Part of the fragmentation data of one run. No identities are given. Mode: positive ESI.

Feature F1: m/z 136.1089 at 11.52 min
91.0612|5% 92.0553|7% 93.0606|7% 94.0752|6% 103.0620|7% 104.0582|6% 106.0745|26% 107.0806|8% 108.0839|4% 118.0725|20% 119.0860|8% 120.0900|36% 121.0968|100% 122.1011|7% 124.0888|6% 134.1059|20%

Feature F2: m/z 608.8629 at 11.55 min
129.9902|11% 135.0141|12% 158.9722|12% 200.9570|100% 226.9563|27% 227.9578|10% 239.9754|13% 242.9288|10% 265.9627|20% 267.9743|10% 270.9977|9% 282.3305|10% 294.9493|11% 336.9303|27% 378.9057|11% 408.9003|11% 472.9138|11% 543.8384|10%

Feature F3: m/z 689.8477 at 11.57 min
106.9426|16% 129.9828|20% 158.9657|25% 200.9538|33% 226.9521|100% 249.0976|20% 265.9604|49% 336.9379|20% 352.8987|20% 362.9225|19% 420.8802|52% 430.9096|43% 469.9106|19% 489.8885|23% 494.1309|18% 540.8907|20% 566.9256|17% 608.8621|34%

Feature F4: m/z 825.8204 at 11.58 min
200.9489|20% 226.9521|100% 265.9586|25% 296.9550|17% 336.9221|22% 352.8998|17% 362.9289|27% 420.8895|22% 430.9047|26% 489.8621|22% 498.9008|22% 540.8857|23% 624.8311|26% 624.8666|24% 635.8706|19% 702.8502|23% 741.8690|26% 770.8375|18%

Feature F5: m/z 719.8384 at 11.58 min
158.9631|51% 226.9494|100% 242.9294|29% 244.9437|17% 265.9596|31% 294.9421|41% 311.9364|18% 362.9254|38% 378.8777|17% 378.9397|18% 393.3031|24% 404.8936|36% 430.9148|31% 537.9246|27% 608.3892|20% 608.9440|17% 666.8192|17% 693.8267|18%

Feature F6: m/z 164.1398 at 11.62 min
107.0861|7% 117.0781|7% 120.1011|21% 121.1077|10% 122.1214|12% 134.1205|84% 135.0130|8% 135.0431|6% 135.1288|100% 136.0372|8% 136.1358|11% 148.1151|10% 148.1405|23% 149.1451|20%

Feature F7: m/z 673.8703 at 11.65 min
129.9979|16% 158.9766|31% 159.9855|14% 197.9902|14% 200.9697|62% 226.9707|52% 265.9837|100% 302.1884|14% 310.0219|15% 317.2830|14% 334.0222|14% 336.9549|38% 378.9354|17% 401.9700|25% 430.9464|27% 447.9432|15% 587.9757|15% 617.6163|18%

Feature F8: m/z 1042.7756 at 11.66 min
172.9831|13% 226.9586|100% 265.9599|13% 294.9479|13% 362.9355|22% 430.9286|81% 498.9182|38% 498.9949|14% 566.9059|48% 634.8925|36% 634.9529|14% 702.8817|56% 703.8802|13% 704.8804|15% 770.8716|66% 770.9451|19% 771.8574|21% 906.8719|17%

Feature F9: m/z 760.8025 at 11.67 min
135.0063|23% 158.9726|48% 200.9588|41% 214.9624|23% 216.9248|27% 217.1125|28% 226.9575|100% 244.9301|26% 265.9648|45% 266.9649|23% 352.9096|52% 362.9338|24% 420.8929|39% 422.8854|23% 430.9307|31% 465.2163|26% 472.8973|28% 577.9137|23%

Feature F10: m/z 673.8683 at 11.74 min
130.0140|16% 158.9963|21% 189.0164|14% 198.0132|16% 200.9923|60% 216.9667|14% 226.9960|100% 227.9988|16% 266.0125|53% 267.0199|28% 294.9944|17% 336.9917|29% 362.9974|25% 393.3690|15% 404.9973|17% 431.0009|21% 448.0002|16% 519.2831|14%

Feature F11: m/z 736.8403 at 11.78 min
158.9925|17% 226.9952|100% 266.0089|17% 294.9997|24% 362.9993|33% 381.3631|14% 404.9798|14% 430.9965|67% 465.3050|13% 465.3351|16% 498.9955|27% 532.9225|14% 538.0165|14% 566.9944|33% 570.0156|15% 634.9991|30% 637.0156|14% 702.9996|26%

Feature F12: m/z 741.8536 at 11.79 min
158.9940|33% 200.9934|33% 226.9960|100% 229.0023|20% 265.1707|17% 266.0113|57% 267.0228|21% 269.0157|24% 294.9958|19% 312.0064|17% 336.9895|44% 362.9995|64% 379.9928|19% 404.9859|17% 405.9969|17% 431.0002|26% 541.0355|17% 580.0146|17%

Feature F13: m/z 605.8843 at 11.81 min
130.0149|24% 158.9939|56% 159.9997|13% 161.1498|13% 198.0069|22% 200.9917|100% 226.9950|54% 243.9866|27% 266.0145|62% 267.0217|13% 268.9924|13% 336.9885|30% 362.9866|18% 367.2491|16% 404.9889|15% 514.9764|16% 602.6840|14% 603.5509|13%

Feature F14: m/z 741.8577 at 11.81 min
90.9940|20% 130.0080|20% 158.9931|63% 200.9921|25% 226.9953|100% 266.0079|66% 295.0011|56% 336.9879|67% 362.9890|52% 364.0103|19% 402.0177|29% 404.9956|19% 427.2475|21% 470.0056|22% 472.9982|26% 608.9891|21% 673.6536|21% 739.8250|20%

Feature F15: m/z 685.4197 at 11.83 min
107.9877|26% 133.0031|22% 150.1558|26% 216.9674|22% 226.9882|100% 244.0966|22% 336.9766|42% 347.0666|23% 353.2192|23% 381.1512|22% 419.0618|23% 439.2436|22% 469.9759|25% 472.9759|36% 481.4369|23% 505.3084|23% 666.8612|34% 683.5107|22%

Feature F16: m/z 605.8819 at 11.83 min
130.0040|22% 158.9911|32% 159.0167|19% 197.1122|18% 200.0459|17% 200.9844|100% 218.9599|20% 226.9904|40% 266.0066|45% 267.0072|30% 294.9900|20% 305.0135|17% 330.2991|17% 335.2625|18% 336.9800|30% 359.2184|18% 366.9628|18% 537.3848|18%

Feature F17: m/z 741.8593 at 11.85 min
158.9798|15% 200.9696|32% 226.9758|100% 262.9688|17% 265.9879|63% 267.0030|19% 336.9625|47% 362.9549|20% 378.9352|14% 400.9940|15% 401.9801|21% 404.9525|22% 420.9160|17% 441.9358|14% 469.9869|15% 514.8962|15% 537.9558|14% 605.5966|16%

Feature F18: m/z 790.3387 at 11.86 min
129.9981|16% 130.1752|20% 158.9854|28% 197.9950|17% 226.9749|100% 311.9589|19% 336.9820|19% 362.9987|17% 379.9471|17% 427.3059|17% 430.9629|28% 432.9983|18% 447.9602|23% 472.9492|19% 515.9423|37% 584.9257|24% 651.9678|17% 673.9848|16%

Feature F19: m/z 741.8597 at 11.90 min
158.9776|32% 200.9634|66% 201.9626|19% 226.9639|100% 228.9697|17% 240.9984|22% 242.9354|18% 265.9808|30% 294.9510|31% 333.9662|44% 336.9488|35% 362.9456|20% 401.9551|26% 401.9947|17% 404.9373|41% 447.9183|29% 469.9556|23% 472.9280|20%

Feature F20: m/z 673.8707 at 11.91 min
158.9742|18% 197.9830|19% 200.9618|90% 218.9361|16% 221.9887|16% 226.9638|93% 242.9457|15% 265.9776|100% 269.1569|16% 294.9476|20% 336.9433|38% 362.9445|34% 393.3123|17% 443.9550|21% 446.7986|15% 469.9556|26% 648.9730|16% 670.0043|15%

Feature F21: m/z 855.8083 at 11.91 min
158.9713|48% 213.9555|17% 226.9630|100% 233.1203|17% 265.9728|26% 310.9384|26% 362.9411|44% 379.9453|27% 404.9238|16% 430.9413|37% 446.9261|23% 447.9141|26% 449.9340|21% 488.9088|18% 498.9290|38% 608.9080|19% 770.9298|20% 812.8947|17%

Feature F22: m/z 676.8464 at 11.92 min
158.9857|24% 200.9813|27% 226.9844|80% 266.0052|36% 269.0020|18% 294.9992|16% 336.9769|100% 362.9759|39% 401.9902|21% 404.9710|71% 430.9737|16% 431.9881|19% 447.9730|23% 472.9673|21% 541.9773|16% 566.9664|22% 608.9802|18% 642.4842|17%

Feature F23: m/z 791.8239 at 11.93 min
158.9854|24% 197.9960|12% 226.9848|100% 242.9686|14% 265.9968|14% 271.0271|14% 294.9890|13% 336.2749|13% 362.9750|19% 363.0482|14% 430.9753|28% 452.9916|13% 469.9800|16% 515.9627|12% 566.9767|15% 679.0206|17% 702.9639|15% 744.1816|20%

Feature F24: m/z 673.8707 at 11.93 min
130.0081|35% 150.1511|18% 158.9879|30% 174.9666|20% 198.0128|23% 200.9831|73% 226.9830|98% 227.9864|25% 265.9991|100% 304.1799|19% 315.2658|19% 334.0054|20% 336.9739|41% 362.9790|39% 368.9387|18% 378.9648|27% 430.9622|20% 461.2299|19%

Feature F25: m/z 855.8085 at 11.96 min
130.0082|19% 158.9932|19% 226.9924|100% 243.9833|35% 295.0030|33% 360.4005|22% 362.9954|54% 365.0023|22% 378.9741|26% 379.9849|22% 405.0096|19% 430.9987|82% 447.9940|32% 470.0135|19% 499.0047|39% 514.9747|31% 540.9916|26% 583.9979|28%

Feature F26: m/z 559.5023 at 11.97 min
127.1488|34% 158.9943|99% 164.9753|30% 200.9938|34% 216.9637|100% 218.9614|43% 227.0010|76% 228.9994|35% 229.0386|52% 243.9836|39% 274.1260|33% 290.2232|46% 298.9739|79% 306.9678|36% 329.2006|39% 343.2068|31% 434.9722|35% 493.3746|32%

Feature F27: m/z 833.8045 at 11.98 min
226.9959|100% 289.2034|22% 295.0068|26% 297.2949|18% 337.9834|15% 362.9990|30% 420.9687|23% 430.9938|32% 435.3750|15% 498.9976|28% 515.9852|16% 540.9802|16% 566.9939|46% 695.2591|17% 702.9999|18% 706.9749|16% 766.6194|19% 830.8750|16%

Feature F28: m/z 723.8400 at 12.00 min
151.1823|15% 158.9921|28% 192.1459|16% 226.9967|100% 277.0108|19% 295.0051|25% 297.0928|17% 310.9741|19% 337.0052|16% 403.0205|16% 431.0008|52% 453.9920|15% 540.9966|15% 567.0070|22% 685.5682|58% 687.6030|21% 688.2712|19% 706.9810|16%

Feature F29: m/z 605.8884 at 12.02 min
130.0125|17% 133.0171|28% 158.9953|20% 198.0114|15% 200.9923|97% 216.9697|17% 226.9964|68% 228.9910|15% 235.1766|15% 240.0178|14% 262.9463|17% 266.0156|100% 269.0148|14% 277.2299|22% 336.9950|27% 361.2374|14% 362.9905|16% 393.3421|18%

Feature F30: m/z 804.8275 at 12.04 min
135.0289|17% 158.9926|20% 226.9979|100% 266.1873|20% 294.9952|43% 362.9983|85% 411.2464|19% 431.0002|71% 432.0072|27% 437.2725|19% 470.0208|17% 498.9988|40% 566.9991|51% 598.9606|20% 634.9916|35% 703.0183|25% 762.0000|18% 771.0084|36%

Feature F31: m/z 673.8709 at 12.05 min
130.0122|18% 150.1639|18% 158.9959|48% 200.9919|49% 226.9970|76% 228.0007|15% 228.1517|15% 266.0129|100% 267.0173|18% 293.2704|16% 331.0897|17% 336.9918|45% 362.9948|28% 363.9971|20% 366.9613|17% 431.0005|30% 475.4382|18% 650.0531|17%

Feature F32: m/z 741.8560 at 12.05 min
130.0162|22% 158.9946|18% 199.9352|21% 200.8425|17% 200.9935|26% 226.9946|100% 266.0138|39% 334.0152|26% 336.9930|62% 405.0014|20% 405.0579|15% 430.9868|23% 431.9943|31% 466.2993|14% 472.9985|15% 535.4181|15% 567.0045|33% 582.9929|22%

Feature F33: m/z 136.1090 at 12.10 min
64.9238|6% 91.0698|7% 92.0765|5% 93.0751|7% 93.0906|6% 96.1019|7% 103.0728|8% 104.0694|7% 105.0953|6% 106.0869|38% 107.0956|9% 115.0731|8% 118.0849|6% 119.0918|7% 120.1042|52% 121.1128|100% 122.1173|20% 134.1253|15%

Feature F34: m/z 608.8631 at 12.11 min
90.9968|19% 130.0127|13% 158.9931|17% 161.0048|15% 165.0967|16% 189.1187|15% 200.9931|100% 226.9977|68% 227.9992|18% 266.0133|38% 269.0015|15% 271.0260|14% 291.2809|16% 336.9914|33% 337.9987|16% 366.9588|19% 381.0232|13% 404.4348|14%

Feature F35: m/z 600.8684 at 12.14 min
158.9973|35% 226.9968|100% 228.0296|9% 229.0084|7% 285.0945|7% 295.0039|15% 295.1701|6% 299.0779|8% 321.1031|7% 327.0690|7% 335.1965|7% 362.9992|37% 402.0371|7% 431.0008|35% 431.9997|10% 499.0105|10% 515.2981|7% 592.9718|8%

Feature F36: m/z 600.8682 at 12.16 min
158.9977|16% 226.9978|100% 228.0042|9% 229.0048|7% 242.9766|8% 260.9445|9% 294.9938|11% 337.0032|7% 363.0048|28% 364.0053|8% 378.9910|7% 396.9336|7% 417.0168|6% 420.9688|8% 431.0016|48% 499.0070|21% 567.0123|11% 599.0270|6%

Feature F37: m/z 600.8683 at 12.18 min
135.1733|7% 158.9973|37% 226.9987|100% 228.0103|7% 244.1605|8% 261.9748|7% 264.9859|6% 278.1378|7% 294.9976|18% 354.9617|13% 363.0041|30% 364.0046|8% 431.0021|58% 432.0115|10% 499.0062|13% 502.9978|7% 567.0093|16% 598.5302|8%

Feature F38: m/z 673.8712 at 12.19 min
106.9711|13% 133.0114|11% 158.9904|21% 200.9935|64% 226.9986|100% 248.2298|11% 266.0182|66% 269.0351|10% 336.9942|28% 363.0060|27% 376.0175|11% 402.0381|11% 420.9693|11% 431.0099|11% 460.0273|12% 504.9732|11% 515.9774|11% 642.5329|13%

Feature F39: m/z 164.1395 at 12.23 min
118.0716|8% 119.1012|10% 120.0980|12% 120.1045|9% 121.1080|9% 122.1221|15% 134.0997|10% 134.1237|89% 135.1324|100% 135.1806|7% 136.1376|10% 146.1341|13% 148.1403|10% 149.1493|53% 162.1595|10%

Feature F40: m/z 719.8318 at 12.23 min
158.9997|25% 226.9995|100% 228.0050|14% 242.9767|25% 243.9907|27% 267.0219|15% 294.9988|20% 310.9867|17% 337.0117|15% 360.3907|15% 363.0028|39% 378.9924|15% 379.9966|21% 393.3741|16% 431.0081|19% 441.3987|15% 457.6792|17% 567.9536|15%

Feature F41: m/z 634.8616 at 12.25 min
158.9964|25% 226.9995|100% 227.9995|7% 295.0004|5% 363.0036|11%

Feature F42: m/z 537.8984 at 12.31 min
130.0150|34% 133.0145|17% 142.0159|17% 158.9971|48% 198.0144|29% 198.9990|16% 200.9959|100% 203.1451|13% 226.9965|22% 230.9896|13% 266.0177|27% 267.0164|15% 267.1270|15% 375.0247|15% 393.1822|14% 495.4101|13% 498.4317|13% 535.3287|14%

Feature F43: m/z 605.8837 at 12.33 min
125.0836|13% 130.0171|48% 130.1198|12% 153.8792|14% 158.9949|27% 200.9969|100% 218.9714|14% 223.1470|12% 227.0000|52% 227.9986|15% 248.9942|15% 266.0211|43% 295.0089|14% 337.0069|25% 366.9896|26% 461.3423|16% 462.0822|14% 537.4175|15%

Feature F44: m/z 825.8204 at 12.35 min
158.9966|21% 226.9992|100% 251.2043|19% 267.0106|15% 334.9926|18% 363.0059|48% 430.9966|23% 431.0233|48% 433.0011|17% 433.0775|17% 499.0213|18% 551.0602|16% 556.9800|41% 557.9877|16% 567.0110|27% 674.0092|16% 703.0126|18% 746.0203|17%

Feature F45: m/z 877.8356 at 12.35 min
198.0208|16% 227.0011|100% 295.0069|19% 337.0085|16% 363.0007|30% 364.0029|26% 402.0260|32% 404.0276|13% 404.9997|39% 431.0078|58% 470.0213|17% 473.0010|22% 538.0186|16% 541.0063|22% 605.2701|14% 606.0441|14% 677.0134|24% 874.8204|13%

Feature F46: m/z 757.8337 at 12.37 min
130.0134|16% 226.9983|100% 281.0660|16% 295.0041|42% 352.9728|20% 363.0080|41% 411.1446|24% 420.9802|51% 431.0005|31% 434.0147|16% 470.0229|19% 487.0150|18% 488.9751|21% 499.0118|26% 551.0376|16% 558.0307|20% 674.0270|19% 676.9843|20%

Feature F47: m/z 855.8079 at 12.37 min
158.9967|22% 200.9955|17% 227.0012|100% 242.9741|36% 266.0187|24% 329.1750|19% 363.0060|57% 380.0053|19% 430.9979|18% 444.0278|20% 446.9909|19% 447.9999|34% 461.3391|17% 473.0076|26% 497.4520|18% 498.9891|26% 515.9970|27% 677.0674|19%

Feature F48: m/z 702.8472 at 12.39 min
158.9981|15% 227.0016|100% 228.0067|5% 295.0032|13% 363.0059|37% 431.0073|16%

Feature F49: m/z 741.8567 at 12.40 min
158.9957|31% 200.9957|20% 202.0016|17% 227.0017|100% 240.0195|22% 242.9756|24% 266.0195|46% 295.0031|25% 331.1900|20% 337.0028|33% 363.0072|23% 381.3910|16% 402.0253|36% 403.0490|19% 405.0047|65% 431.0078|77% 437.2931|16% 470.0261|20%

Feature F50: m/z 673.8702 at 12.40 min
128.9807|17% 159.0021|47% 174.9738|18% 200.9982|52% 227.0004|89% 242.9829|18% 266.0182|100% 295.0237|18% 310.9771|16% 335.3031|17% 337.0014|42% 368.9458|16% 378.9788|17% 405.0016|23% 431.0059|23% 433.3810|17% 516.0012|16% 654.7620|16%

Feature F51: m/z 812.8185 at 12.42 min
150.1609|36% 174.9767|14% 200.9988|17% 227.0045|100% 363.0070|23% 402.0286|39% 408.0518|21% 431.0068|22% 470.0369|18% 472.0166|14% 475.1222|15% 499.0097|16% 541.0135|39% 567.0323|16% 609.0212|15% 611.0546|13% 629.9993|14% 675.0300|14%

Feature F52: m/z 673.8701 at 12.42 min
130.0161|25% 158.9988|53% 198.0159|18% 200.9961|54% 226.9492|17% 226.9999|39% 266.0199|100% 268.9927|18% 312.0068|19% 315.1932|17% 337.0001|19% 400.1257|16% 437.2811|21% 438.9768|16% 466.0850|21% 466.3214|17% 470.0457|17% 630.6089|17%

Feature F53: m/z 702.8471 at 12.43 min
158.9979|15% 227.0023|100% 295.0047|17% 363.0065|40% 364.0168|5% 431.0085|13% 499.0067|5%

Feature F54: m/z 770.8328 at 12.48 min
158.9977|23% 227.0017|100% 228.0046|7% 295.0046|25% 363.0054|69% 364.0094|5% 365.0099|7% 431.0098|55% 433.0143|5% 499.0111|13% 635.0059|4% 703.0247|4%

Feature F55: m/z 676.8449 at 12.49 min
200.9937|22% 227.0005|66% 229.0147|15% 242.9795|17% 266.0228|26% 271.0382|20% 295.0695|14% 337.0052|100% 362.9980|28% 405.0117|86% 406.0111|14% 431.0096|26% 446.9975|14% 471.1279|15% 473.0067|51% 541.0125|17% 567.0178|22% 609.0167|19%

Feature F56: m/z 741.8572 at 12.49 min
107.9922|16% 158.9973|30% 200.9966|51% 227.0014|100% 244.0089|23% 257.0188|21% 266.0206|71% 267.0288|17% 337.0008|53% 338.0073|16% 363.0061|32% 393.3084|16% 405.0047|39% 431.0110|34% 446.9966|22% 473.0173|18% 499.0196|35% 570.9870|24%

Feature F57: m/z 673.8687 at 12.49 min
158.9963|52% 198.0195|14% 200.9990|36% 227.0035|100% 242.9779|20% 266.0225|74% 266.2390|15% 337.0028|39% 348.0341|14% 354.9675|15% 363.0069|27% 393.3821|16% 394.9879|18% 402.0247|15% 431.0038|14% 431.0410|14% 473.0221|15% 502.9795|16%

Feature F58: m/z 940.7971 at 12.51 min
158.9992|26% 227.0031|100% 242.9781|22% 295.0119|15% 304.1965|15% 363.0092|35% 393.9842|16% 399.2921|16% 431.0067|28% 432.0257|33% 499.0127|24% 567.0122|23% 666.9728|17% 704.0185|18% 764.9943|17% 771.5042|18% 839.0300|53% 873.0628|15%

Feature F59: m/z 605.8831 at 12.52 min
130.0152|19% 159.0010|73% 200.9971|100% 227.0018|94% 230.9740|15% 235.1773|18% 266.0207|93% 267.0211|16% 269.0020|16% 294.9947|21% 363.0118|23% 378.9941|15% 380.0023|19% 402.0251|19% 431.0212|16% 525.1506|20% 557.1230|19% 601.5594|17%

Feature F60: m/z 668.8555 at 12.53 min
136.1460|8% 158.9977|23% 160.0037|5% 227.0012|100% 227.9933|6% 266.0134|6% 295.0090|10% 363.0060|48% 364.0104|6% 431.0113|41% 432.0156|6% 433.0160|5% 433.9360|5% 462.9792|5% 499.0038|21% 500.0099|7% 567.0076|15% 635.0004|6%

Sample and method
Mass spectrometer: maXis
Study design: Scrapings from autonomous reef monitoring structures (ARMS) deployed around Papua New Guinea along a known pH gradient were profiled by LC-MS. The study aims to relate the metabolomes of the reef communities to the pH gradient.
Run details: run type: blank; method: maXis qTOF LC-MS
Project: Papua New Guinea pH gradient ARMS
